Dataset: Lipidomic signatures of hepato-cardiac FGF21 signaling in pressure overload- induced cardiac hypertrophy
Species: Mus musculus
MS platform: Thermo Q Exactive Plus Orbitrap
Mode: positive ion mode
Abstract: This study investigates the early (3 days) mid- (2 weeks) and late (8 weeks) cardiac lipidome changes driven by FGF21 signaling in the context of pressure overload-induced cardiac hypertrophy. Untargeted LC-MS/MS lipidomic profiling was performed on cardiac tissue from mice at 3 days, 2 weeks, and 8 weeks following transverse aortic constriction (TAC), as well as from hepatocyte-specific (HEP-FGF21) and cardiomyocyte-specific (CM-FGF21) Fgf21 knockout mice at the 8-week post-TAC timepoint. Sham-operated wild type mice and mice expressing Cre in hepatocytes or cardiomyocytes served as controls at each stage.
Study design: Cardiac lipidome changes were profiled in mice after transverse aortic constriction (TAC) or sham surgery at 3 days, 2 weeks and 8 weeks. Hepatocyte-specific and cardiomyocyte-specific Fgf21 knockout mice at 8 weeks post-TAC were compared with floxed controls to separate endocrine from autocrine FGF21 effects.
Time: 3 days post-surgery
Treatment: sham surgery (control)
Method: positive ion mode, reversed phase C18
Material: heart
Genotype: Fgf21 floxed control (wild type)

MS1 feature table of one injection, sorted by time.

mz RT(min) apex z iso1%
494.323 1.01 1.7e6 - -
722.504 1.01 1.6e6 - -
314.304 1.01 1.1e6 - -
396.332 1.01 5.0e5 - -
352.305 1.01 3.8e5 - -
242.284 1.01 3.3e5 - -
380.336 1.01 2.4e5 - -
184.071 1.01 2.0e5 - -
316.284 1.01 1.9e5 - -
542.426 1.01 1.7e5 - -
295.226 1.01 1.5e5 - -
482.419 1.01 1.5e5 - -
400.304 1.01 1.5e5 - -
277.216 1.01 1.2e5 - -
370.331 1.01 8.1e4 - -
542.321 1.05 9.6e5 1 31
588.314 1.05 3.8e5 - -
462.305 1.05 1.5e5 - -
372.346 1.05 1.4e5 - -
339.288 1.05 1.3e5 - -
474.357 1.08 1.2e6 1 30
478.292 1.08 1.1e6 - -
482.323 1.08 1.1e6 - -
303.231 1.08 8.7e5 - -
672.431 1.08 4.8e5 3 96
390.336 1.08 3.9e5 - -
504.826 1.08 3.0e5 - -
504.575 1.08 2.2e5 2 80
484.371 1.08 1.7e5 - -
1008.143 1.08 1.7e5 2 102
348.289 1.08 1.3e5 - -
384.346 1.08 1.2e5 - -
167.013 1.08 1.2e5 - -
281.247 1.08 8.1e4 - -
736.484 1.11 1.2e6 - -
530.405 1.11 6.0e5 - -
468.368 1.11 5.8e5 - -
430.351 1.11 2.0e5 - -
328.321 1.11 2.0e5 - -
225.221 1.11 1.9e5 - -
258.279 1.11 1.8e5 - -
330.300 1.11 1.3e5 - -
663.451 1.11 7.4e4 - -
692.458 1.15 1.9e6 1 35
305.247 1.15 1.3e6 1 19
486.379 1.15 1.3e6 - -
392.352 1.15 7.1e5 - -
326.378 1.15 6.4e5 - -
350.305 1.15 4.5e5 - -
406.367 1.15 3.3e5 - -
500.394 1.15 2.9e5 - -
508.339 1.15 2.2e5 - -
287.236 1.15 1.4e5 - -
737.567 1.15 9.9e4 - -
414.321 1.18 2.0e6 - -
412.342 1.18 1.2e6 1 26
300.289 1.18 1.0e6 - -
282.279 1.18 5.3e5 - -
574.394 1.18 4.2e5 - -
397.295 1.18 3.7e5 - -
636.387 1.18 1.5e5 - -
484.378 1.19 1.9e6 - -
567.363 1.19 9.8e5 2 67
530.368 1.19 5.4e5 - -
456.368 1.19 3.3e5 - -
273.228 1.19 2.6e5 - -
688.520 1.19 2.5e5 - -
195.122 1.19 2.1e5 - -
632.436 1.19 1.7e5 - -
604.360 1.19 1.6e5 1 39
500.371 1.19 1.5e5 - -
324.289 1.19 1.3e5 - -
384.394 1.19 1.0e5 - -
171.138 1.19 7.9e4 - -
370.294 1.22 1.4e6 1 21
644.493 1.22 3.3e5 - -
596.355 1.22 1.4e5 - -
227.127 1.22 1.3e5 - -
790.588 1.22 1.2e5 - -
572.370 1.22 1.2e5 - -
344.315 1.22 8.4e4 - -
350.326 1.22 8.2e4 - -
580.360 1.23 1.7e6 1 33
543.342 1.23 1.6e6 - -
529.326 1.23 9.0e5 - -
284.330 1.23 4.3e5 - -
486.343 1.23 3.9e5 - -
600.467 1.23 3.8e5 - -
516.388 1.23 2.0e5 - -
516.332 1.23 1.8e5 - -
676.418 1.23 1.5e5 - -
586.296 1.23 1.5e5 - -
590.329 1.23 7.6e4 - -
586.409 1.27 1.6e6 - -
572.393 1.27 1.3e6 - -
534.294 1.27 1.0e6 - -
554.392 1.27 9.4e5 - -
564.313 1.27 5.0e5 1 34
184.073 1.27 4.5e5 - -
478.328 1.27 4.1e5 - -
